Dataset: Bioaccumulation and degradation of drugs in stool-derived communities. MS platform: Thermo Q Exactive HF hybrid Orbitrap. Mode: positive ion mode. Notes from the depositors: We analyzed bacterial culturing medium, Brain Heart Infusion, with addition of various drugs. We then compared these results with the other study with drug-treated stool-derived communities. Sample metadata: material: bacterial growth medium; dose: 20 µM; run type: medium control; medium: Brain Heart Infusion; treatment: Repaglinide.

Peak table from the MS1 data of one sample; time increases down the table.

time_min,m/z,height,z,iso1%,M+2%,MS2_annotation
0.34,144.9821,2.5e8,1,4,46,
0.34,214.0897,1.2e8,1,10,4,
0.34,141.9586,9.7e7,1,3,3,
0.34,287.8889,3.2e7,1,6,7,
0.34,113.9639,2.9e7,1,2,2,
0.34,103.9559,1.9e7,-,-,-,
0.34,121.9663,1.5e7,-,-,-,
0.34,105.9541,8.2e6,-,-,-,
0.34,118.0865,5.9e6,1,5,-,
0.34,111.0919,5.9e6,-,-,-,
0.34,139.9634,5.6e6,-,-,-,
0.34,182.9852,1.1e8,1,5,13,
0.34,159.9692,2.2e7,-,-,-,
0.34,328.9155,2.2e7,-,-,-,
0.34,305.8995,1.1e7,-,-,-,
0.34,163.1329,1.1e7,1,8,-,
0.35,180.9898,7.1e6,-,-,-,
0.35,186.9810,6.1e6,1,4,14,
0.35,139.9879,5.0e6,1,3,36,
0.36,102.1280,4.7e6,1,6,-,C6H16N+
0.36,589.3971,1.5e7,1,41,11,C33H57N4OS2+
0.37,385.2455,7.9e7,1,21,8,C19H37N4S2+
0.38,351.2353,8.4e6,1,22,-,
0.38,569.4058,1.7e7,1,37,-,
0.38,341.2406,7.5e6,2,51,-,
0.38,87.0444,5.9e6,-,-,-,
0.40,453.2747,1.9e9,1,30,5,Repaglinide; C27H36N2O4 [M+H]+
0.40,113.3194,1.6e7,-,-,-,
0.40,431.2091,6.4e6,1,19,-,
0.40,113.5676,5.7e6,-,-,-,
0.41,225.1961,7.4e7,1,12,-,Dicyclohexylurea; C13H24N2O [M+H]+
0.41,113.3169,2.1e7,-,-,-,
0.41,390.3213,6.1e6,1,20,-,
0.42,432.2380,3.2e7,1,24,-,
0.42,137.1073,1.2e7,-,-,-,C8H13N2+
0.42,415.2113,1.2e7,1,28,-,
0.42,362.2902,7.9e6,1,24,-,
0.42,199.1125,4.7e6,-,-,-,
0.42,123.0918,1.8e7,1,6,-,C7H11N2+
0.42,149.1173,4.9e6,-,-,-,
0.42,151.0754,4.8e6,-,-,-,
0.43,211.1441,1.2e8,1,11,1,
0.43,109.0763,8.6e7,1,6,-,C6H9N2+
0.43,461.2946,4.0e7,1,24,3,
0.43,141.9586,3.3e7,-,-,-,
0.43,110.0203,3.1e7,-,-,-,
0.43,328.9154,2.4e7,1,10,14,
0.43,352.0955,1.9e7,1,19,-,
0.43,121.0683,1.9e7,1,6,-,C5H13OS+
0.43,287.8888,1.4e7,1,7,10,
0.43,138.9954,1.2e7,-,-,-,
0.43,345.0533,9.7e6,1,18,-,
0.43,102.1280,9.3e6,-,-,-,C6H16N+
0.43,265.0972,8.1e6,1,17,-,
0.43,305.8994,6.6e6,-,-,-,
0.43,167.1179,6.5e6,-,-,-,
0.43,193.1700,5.8e6,-,-,-,
0.43,154.9902,5.7e6,-,-,-,
0.43,180.1019,5.7e6,1,12,-,
0.43,135.1016,5.5e6,-,-,-,
0.43,84.0812,5.3e6,-,-,-,
0.43,111.0919,5.3e6,-,-,-,
0.43,227.1753,4.8e6,-,-,-,
0.43,197.1285,4.6e7,1,9,-,
0.43,60.0450,6.5e6,-,-,-,
0.43,338.0799,5.9e6,1,15,-,
0.44,245.1285,7.1e7,1,15,1,
0.44,105.0371,9.2e6,-,-,-,
0.44,144.0478,8.1e6,1,8,-,
0.45,229.1006,2.5e7,1,10,4,C10H17N2O2S+
0.45,152.0707,1.0e7,1,7,-,C8H10NO2+
0.45,156.1020,8.2e6,1,8,-,C8H14NO2+
0.45,284.1394,5.0e6,-,-,-,
0.45,153.1023,1.4e7,1,7,-,C8H13N2O+
0.45,114.0916,5.2e6,1,7,-,
0.45,188.0931,4.6e6,1,9,-,
0.46,165.1023,1.2e7,1,10,4,C9H13N2O+
0.47,142.0863,1.1e7,1,8,-,
0.48,96.0447,6.4e6,1,5,-,
0.51,125.0711,5.2e6,-,-,-,C6H9N2O+
0.51,241.1547,1.2e7,1,12,-,C12H21N2O3+
0.51,202.1438,7.8e6,1,10,-,C10H20NO3+
0.52,139.0867,3.3e7,1,7,-,C7H11N2O+
0.52,309.0871,4.6e6,1,18,-,
0.53,93.0372,2.0e7,1,3,4,
0.53,195.1129,1.2e7,1,10,-,C10H15N2O2+
0.53,110.0203,9.6e6,-,-,-,
0.53,98.5124,5.2e6,-,-,-,
0.53,79.0217,2.8e7,-,-,-,
0.53,114.0552,7.4e6,-,-,-,C5H8NO2+
0.53,181.0972,5.5e6,1,10,-,
0.54,79.0215,7.9e7,-,-,-,
0.54,86.0605,2.5e7,1,5,-,
0.54,430.2009,1.2e7,1,22,4,C19H32N3O6S+
0.54,227.1391,7.2e6,1,12,-,C11H19N2O3+
0.55,100.0760,1.2e8,1,5,-,
0.55,219.9727,5.4e7,1,4,4,
0.55,261.1235,1.5e7,-,-,-,cyclo(tyrosyl-prolyl); C14H16N2O3 [M+H]+
0.55,257.1432,1.0e7,1,16,-,C11H21N4OS+
0.55,361.0484,5.8e6,1,16,-,
0.56,81.0174,9.7e7,-,-,-,
0.56,178.9461,1.8e7,-,-,-,
0.56,287.1966,5.6e6,1,16,-,
0.56,178.0898,5.3e6,-,-,-,
0.56,126.4943,4.7e6,-,-,-,
0.57,157.0352,3.7e8,-,-,-,C4H13O2S2+
0.57,135.4996,5.2e6,-,-,-,
0.58,79.0336,2.1e7,-,-,-,
0.58,81.0258,1.4e7,-,-,-,
0.58,80.0211,4.2e7,-,-,-,
0.59,63.9983,2.6e7,-,-,-,
0.59,144.9879,2.1e7,-,-,-,
0.59,256.9600,5.8e7,1,6,8,
0.59,80.0211,4.7e7,-,-,-,
0.59,61.0112,2.2e7,-,-,-,
0.59,101.0035,4.9e6,-,-,-,
0.60,79.0217,5.5e9,1,3,6,
0.60,158.0387,3.7e7,1,10,-,
0.62,79.0216,5.1e9,-,-,-,
0.62,157.0353,8.5e8,-,-,-,C4H13O2S2+
0.62,159.0311,7.7e7,1,4,-,
0.62,158.0347,1.4e7,-,-,-,
0.63,123.0555,9.4e7,1,7,-,Nicotinamide; C6H6N2O [M+H]+
0.65,80.0211,3.9e7,-,-,-,
0.65,120.0480,1.4e7,-,-,-,
0.65,110.0603,3.1e7,-,-,-,C6H8NO+
0.65,79.0195,3.1e7,-,-,-,
0.65,183.1129,6.2e6,-,-,-,C9H15N2O2+
0.65,273.9501,5.1e6,-,-,-,
0.65,124.0758,4.6e6,-,-,-,
0.66,79.0179,9.3e6,-,-,-,
0.67,81.0174,1.8e8,-,-,-,
0.68,261.1234,2.5e7,1,15,-,cyclo(tyrosyl-prolyl); C14H16N2O3 [M+H]+
0.69,169.0972,7.7e6,1,10,-,C8H13N2O2+
0.69,182.1289,7.1e6,1,8,-,C9H16N3O+
0.69,167.0815,5.8e6,1,11,-,C8H11N2O2+
0.70,80.0211,1.5e7,-,-,-,
0.70,126.0551,9.9e6,1,7,-,C6H8NO2+
0.70,199.1078,8.0e6,-,-,-,
0.70,218.1387,6.7e6,1,14,-,C10H20NO4+
0.70,79.0216,1.6e9,-,-,-,
0.70,86.0604,8.9e6,-,-,-,
0.70,227.1391,4.7e6,-,-,-,
0.71,81.0174,9.6e7,-,-,-,
0.71,155.0815,6.5e6,-,-,-,
0.72,146.0812,2.8e7,1,6,-,
0.73,86.0604,3.4e7,1,4,-,
0.74,102.1280,7.7e6,-,-,-,C6H16N+
0.74,79.0094,5.6e6,-,-,-,
0.74,193.1700,8.4e6,1,13,-,C12H21N2+
0.75,156.0655,4.7e6,-,-,-,C7H10NO3+
0.76,102.1280,9.3e6,-,-,-,C6H16N+
0.77,179.1543,1.4e7,1,14,-,
0.77,98.0604,7.7e6,1,5,-,
0.77,169.0761,5.4e6,-,-,-,
0.77,205.1700,4.7e6,1,17,-,
0.78,141.9587,6.1e6,1,5,-,
0.79,314.2075,1.2e7,1,17,-,C15H28N3O4+
0.79,140.0707,1.1e7,1,8,-,C7H10NO2+
0.79,102.1281,9.5e6,-,-,-,C6H16N+
0.80,213.1387,7.7e6,1,15,-,C14H17N2+
0.81,79.0217,3.9e8,-,-,-,
0.81,182.9853,2.4e7,1,5,-,
0.81,185.0970,4.6e6,1,9,-,
0.82,165.1388,2.4e7,1,11,-,C10H17N2+
0.82,191.1544,9.2e6,1,14,-,C12H19N2+
0.83,293.1133,8.2e6,-,-,-,
0.86,199.1231,1.0e7,1,12,-,C13H15N2+
0.86,102.1281,1.0e7,-,-,-,C6H16N+
0.86,157.0973,6.6e6,1,8,-,
0.86,250.1164,6.6e6,1,12,-,
0.87,185.0922,7.7e6,-,-,-,
0.87,151.1231,3.4e7,1,9,-,C9H15N2+
0.88,298.0970,9.1e7,1,12,4,5'-methylthioadenosine; C11H15N5O3S [M+H]+
0.89,228.1344,6.7e7,1,10,1,C10H18N3O3+
0.89,211.1078,1.4e7,1,9,-,C10H15N2O3+
0.89,136.0619,4.8e6,1,5,-,C5H6N5+
0.89,213.1235,6.2e6,1,11,-,C10H17N2O3+
0.92,102.1281,9.0e6,-,-,-,C6H16N+
0.93,185.1074,1.1e7,1,12,-,C12H13N2+
0.93,243.1342,1.0e7,1,13,-,C11H19N2O4+
0.93,262.1188,6.5e6,1,15,-,C13H16N3O3+
0.93,79.0217,1.7e8,-,-,-,
0.95,186.0762,6.2e6,1,10,-,C8H12NO4+
0.95,61.0402,6.1e6,-,-,-,
0.96,183.0917,5.9e6,-,-,-,
0.97,220.1181,6.3e7,1,10,1,pantothenic acid; C9H17NO5 [M+H]+
0.97,124.0395,5.6e6,-,-,-,C6H6NO2+
0.98,81.0175,7.5e6,-,-,-,
0.99,242.1500,7.2e7,-,-,-,
0.99,225.1235,1.4e7,1,11,-,C11H17N2O3+
0.99,102.1281,9.6e6,-,-,-,C6H16N+
0.99,264.1321,1.1e7,1,12,-,
1.00,199.1079,3.8e7,1,9,-,C9H15N2O3+
1.01,243.1540,6.6e6,-,-,-,
1.03,132.1021,1.4e7,1,7,-,C6H14NO2+
1.03,175.1078,1.3e7,1,8,-,
1.03,185.0922,1.3e7,1,10,-,C8H13N2O3+
1.03,81.0175,6.4e6,-,-,-,
1.04,411.2605,2.3e7,1,22,3,C20H35N4O5+
1.05,214.1187,1.4e7,1,8,-,C9H16N3O3+
1.05,81.0175,5.6e6,-,-,-,
1.06,124.0395,3.5e7,1,6,-,C6H6NO2+
1.07,246.0909,5.7e6,-,-,-,C9H16N3O3S+
1.08,330.2026,1.4e7,1,17,2,C15H28N3O5+
1.08,102.1281,1.1e7,-,-,-,C6H16N+
1.08,427.2554,1.1e7,1,22,3,C20H35N4O6+
1.08,215.1391,6.1e6,1,12,-,
1.09,227.1027,3.8e7,1,11,1,C10H15N2O4+
1.09,140.0819,9.5e6,1,6,4,C6H10N3O+
1.09,124.0871,8.1e6,-,-,-,C6H10N3+
1.09,150.0775,7.8e6,1,7,-,
1.09,195.1493,5.4e6,1,13,-,C11H19N2O+
1.09,209.0922,9.5e6,1,10,3,C10H13N2O3+
1.13,195.0765,2.5e7,1,10,-,C9H11N2O3+
1.13,229.1184,5.5e6,1,13,-,
1.16,170.0812,2.2e7,1,8,3,pyridoxine; C8H11NO3 [M+H]+
1.16,226.1187,1.8e7,1,11,-,C10H16N3O3+
1.16,184.1081,1.1e7,1,8,-,C8H14N3O2+
1.16,178.1339,1.1e7,-,-,-,C10H16N3+
1.16,171.0765,6.2e6,1,10,-,
1.16,158.0813,4.6e6,1,8,-,C7H12NO3+
1.17,212.1030,6.7e7,1,10,-,C9H14N3O3+
1.17,123.0918,8.5e6,-,-,-,C7H11N2+
1.20,79.0217,7.9e7,-,-,-,
1.20,245.0955,6.9e7,1,10,4,
1.20,137.1074,4.1e7,1,8,-,C8H13N2+
1.20,181.0972,8.9e6,-,-,-,C9H13N2O2+
1.20,282.1197,5.8e6,1,12,-,
1.22,123.0918,9.8e6,-,-,-,C7H11N2+
1.22,149.1074,9.5e6,1,10,-,C9H13N2+
1.22,124.0871,9.2e6,-,-,-,C6H10N3+
1.22,88.1125,6.5e6,1,6,-,C5H14N+
1.24,259.1078,5.3e6,-,-,-,
1.25,124.0871,9.7e6,-,-,-,
1.26,276.1344,4.5e7,1,15,1,C14H18N3O3+
1.26,196.1697,1.7e7,1,13,-,C12H22NO+
1.26,228.1343,9.2e6,1,8,-,C10H18N3O3+
1.26,102.1280,6.3e6,-,-,-,
1.26,301.1296,4.8e6,1,16,3,
1.26,123.0918,1.0e7,-,-,-,C7H11N2+
1.26,86.0604,7.9e6,-,-,-,
1.29,86.0605,1.1e7,1,5,-,
1.29,147.0765,1.0e7,1,5,-,
1.31,183.1129,7.9e6,1,10,-,
1.31,198.1853,7.4e6,-,-,-,Azacyclotridecan-2-one; C12H23NO [M+H]+
1.31,342.2025,4.7e6,-,-,-,C16H28N3O5+
1.33,206.1024,1.5e7,1,9,-,C8H16NO5+
1.37,167.1180,5.1e6,1,9,-,C9H15N2O+
1.38,123.0919,3.2e7,1,7,-,C7H11N2+
1.38,135.0918,8.0e6,1,9,-,
1.40,79.0217,5.5e7,-,-,-,
1.40,227.1027,2.4e7,1,10,1,
1.42,427.2553,6.9e6,1,21,-,C20H35N4O6+
1.42,234.0850,5.5e6,1,10,-,
1.43,195.0765,4.7e6,-,-,-,C9H11N2O3+
1.45,158.0812,3.7e7,1,7,-,C7H12NO3+
1.46,212.1030,7.0e7,1,10,1,C9H14N3O3+
1.47,124.0871,1.1e7,-,-,-,C6H10N3+
1.47,88.1125,9.6e6,-,-,-,C5H14N+
1.53,88.1125,1.3e7,-,-,-,C5H14N+
1.55,245.0956,3.8e7,1,10,4,C10H17N2O3S+
1.55,184.0639,3.5e7,1,6,5,C5H14NO4S+
1.55,124.0871,1.3e7,1,7,1,C6H10N3+
1.56,109.0763,1.6e7,1,8,-,C6H9N2+
1.56,226.1188,1.3e7,1,11,2,C10H16N3O3+
1.56,122.0966,1.2e7,-,-,-,C8H12N+
1.56,105.0702,1.2e7,-,-,-,C8H9+
1.57,136.0618,4.2e7,-,-,-,C5H6N5+
1.57,102.1281,7.2e6,-,-,-,C6H16N+
1.59,79.0217,4.6e7,-,-,-,
1.59,319.1185,5.3e6,1,11,7,
1.60,109.0763,2.0e7,-,-,-,C6H9N2+
1.62,105.0702,2.3e7,-,-,-,C8H9+
1.62,328.1869,1.0e7,1,15,-,C15H26N3O5+
1.63,79.0217,4.7e7,-,-,-,
1.64,136.0618,3.9e8,1,5,-,C5H6N5+
1.64,137.0589,6.8e6,1,7,-,
1.64,378.1886,9.5e6,1,18,-,
1.65,243.1340,6.4e7,1,12,1,
1.65,485.2609,8.0e6,1,25,4,
1.65,153.1023,6.9e6,-,-,-,C8H13N2O+
1.66,105.0702,3.0e7,1,8,-,C8H9+
1.66,122.0966,2.6e7,1,8,-,C8H12N+
1.66,194.1653,8.5e6,1,11,-,C11H20N3+
1.68,219.0799,1.6e7,1,9,5,C8H15N2O3S+
1.68,272.1004,1.3e7,1,12,-,
1.68,206.1024,7.6e6,1,8,-,C8H16NO5+
1.68,74.0969,4.7e6,-,-,-,
1.69,137.0458,1.9e8,1,0,-,
1.69,138.0492,1.0e7,1,4,-,
1.71,79.0217,4.9e7,-,-,-,
1.71,404.1428,3.5e7,1,16,3,
1.71,164.0820,3.2e7,1,9,-,C8H10N3O+
1.71,200.1030,9.8e6,1,10,-,C8H14N3O3+
1.72,268.1041,5.1e8,1,11,1,
1.72,102.1280,1.3e7,-,-,-,C6H16N+
1.72,183.0765,6.4e6,1,8,-,
1.72,67.0252,5.6e6,-,-,-,
1.72,250.1048,1.2e7,1,9,-,
1.72,269.1013,5.8e6,-,-,-,
1.73,381.1630,4.7e6,1,21,-,
1.74,114.0664,1.2e9,1,0,-,C4H8N3O+
1.74,60.0450,6.5e6,-,-,-,
1.74,95.0607,1.7e7,-,-,-,
1.75,102.1280,1.5e7,1,8,-,C6H16N+
1.75,223.1441,5.1e6,1,17,-,C12H19N2O2+
1.75,83.0608,4.9e6,-,-,-,
1.76,227.1251,3.1e8,1,9,-,C8H15N6O2+
1.76,115.0635,1.5e7,1,7,-,
1.76,228.1222,6.6e6,-,-,-,
1.76,86.0968,6.4e6,-,-,-,C5H12N+
1.76,99.0920,6.0e6,-,-,-,C5H11N2+
1.76,114.0664,1.3e9,1,0,-,C4H8N3O+
1.76,115.0698,6.1e7,1,2,-,
1.76,117.0853,8.4e6,-,-,-,
1.77,129.1024,1.6e7,1,7,-,C6H13N2O+
1.77,172.1193,8.3e6,1,8,-,C6H14N5O+
1.78,113.1637,1.1e7,-,-,-,
1.79,84.0812,1.1e7,1,6,-,C5H10N+
1.79,167.0928,1.1e7,1,8,-,C7H11N4O+
1.80,214.0897,4.3e7,1,11,-,
1.81,105.1106,1.4e8,1,3,-,
1.82,104.1072,2.7e9,1,0,-,C5H14NO [M]+
1.82,105.1106,1.5e8,1,3,-,
1.82,113.1637,1.8e7,1,5,-,
1.82,167.1179,5.2e6,1,12,-,
1.85,139.0866,5.3e6,-,-,-,C7H11N2O+
1.86,188.1282,6.2e6,-,-,-,
1.86,409.2447,5.7e6,1,23,-,C20H33N4O5+
1.87,156.0769,4.7e6,1,6,-,C6H10N3O2+
1.87,194.1653,2.1e7,1,10,-,C11H20N3+
1.87,140.0819,1.1e7,1,7,-,
1.87,211.1191,8.4e6,1,10,-,C9H15N4O2+
1.88,124.0871,1.3e7,1,7,2,C6H10N3+
1.89,602.2645,6.4e6,1,34,8,C29H40N5O7S+
1.90,79.0217,3.4e7,-,-,-,
1.90,166.0725,1.4e7,1,7,-,
1.90,358.2702,8.7e6,1,19,2,
1.90,340.1869,5.9e6,1,18,-,
1.90,154.0724,1.6e7,1,5,-,C5H7N5O [M+H]+
1.90,277.1185,1.3e7,1,15,-,
1.90,292.1293,1.2e7,1,15,-,C14H18N3O4+
1.90,314.1711,7.6e6,1,15,-,C14H24N3O5+
1.90,88.0761,5.5e6,1,5,-,
1.91,156.1132,6.4e6,1,8,-,C7H14N3O+
1.91,273.1598,4.6e6,1,21,-,C16H21N2O2+
1.92,85.1326,4.1e7,1,2,-,
1.93,279.1705,1.9e7,1,15,2,
1.94,229.1184,8.2e7,1,10,1,C10H17N2O4+
1.94,457.2296,1.4e7,1,24,3,C20H33N4O8+
1.94,121.0650,9.6e6,1,8,-,C8H9O+
1.95,174.1125,6.4e6,1,7,-,C8H16NO3+
1.96,316.1293,1.9e7,-,-,-,
1.96,376.2233,1.4e7,1,23,3,
1.96,74.0718,2.3e7,1,4,-,
1.97,255.1704,1.6e7,1,13,-,C13H23N2O3+
1.97,183.1129,1.2e7,1,10,-,
1.98,194.1653,1.5e7,1,11,-,C11H20N3+
1.98,209.1285,9.9e6,1,13,-,C11H17N2O2+
1.98,90.0917,5.0e6,1,5,-,
1.98,102.1280,4.8e6,-,-,-,C6H16N+
1.99,70.0656,2.1e7,1,5,-,
1.99,130.0976,2.4e8,1,0,-,C5H12N3O+
1.99,112.0872,2.5e7,1,4,-,
1.99,344.2545,1.2e7,1,19,2,
2.00,251.1503,2.5e8,1,12,1,
2.00,131.1009,1.3e7,-,-,-,
2.00,289.1547,8.1e6,1,19,-,C16H21N2O3+
2.00,211.1441,7.1e6,1,12,-,C11H19N2O2+
2.01,496.2768,4.0e7,1,26,5,C23H38N5O7+
2.01,127.1231,1.7e7,1,8,-,
2.01,131.1010,1.0e7,-,-,-,
2.02,308.1717,1.8e7,1,15,1,
2.02,139.0866,4.7e6,1,7,-,C7H11N2O+
2.03,112.0508,4.6e7,1,4,-,
2.03,74.0605,1.7e7,-,-,-,
2.03,180.1495,6.8e6,1,10,-,C10H18N3+
2.03,356.2293,5.3e6,1,14,-,
2.03,245.1860,1.4e8,1,13,1,C12H25N2O3+
2.04,473.2761,3.2e7,1,27,4,C25H37N4O5+
2.05,74.0605,3.2e7,1,3,-,
2.05,889.4819,1.4e7,1,50,14,
2.05,342.2388,1.2e7,1,17,2,diprotin A; C17H31N3O4 [M+H]+
2.05,317.1344,9.9e6,1,14,3,C13H21N2O7+
2.05,79.0216,2.8e7,-,-,-,
2.05,285.1347,2.4e7,1,15,4,
2.05,265.1547,8.4e6,1,15,-,
2.05,318.2176,7.1e6,1,18,-,
2.06,237.1346,7.8e6,1,13,-,C11H17N4O2+
2.08,269.1067,1.5e7,1,12,3,C11H17N4O2S+
2.08,308.1717,1.4e7,1,13,-,
2.08,636.3394,5.1e6,1,42,9,C34H46N5O7+
2.09,279.1704,2.4e7,1,16,1,
2.09,330.2388,8.4e6,1,17,-,
2.10,261.0904,1.3e7,1,11,-,C10H17N2O4S+
2.10,318.1813,5.2e6,1,18,-,
2.10,505.3023,1.1e7,1,27,4,
2.11,427.2916,2.6e7,1,24,4,C21H39N4O5+
2.11,263.1424,7.0e6,1,12,-,C11H23N2O3S+
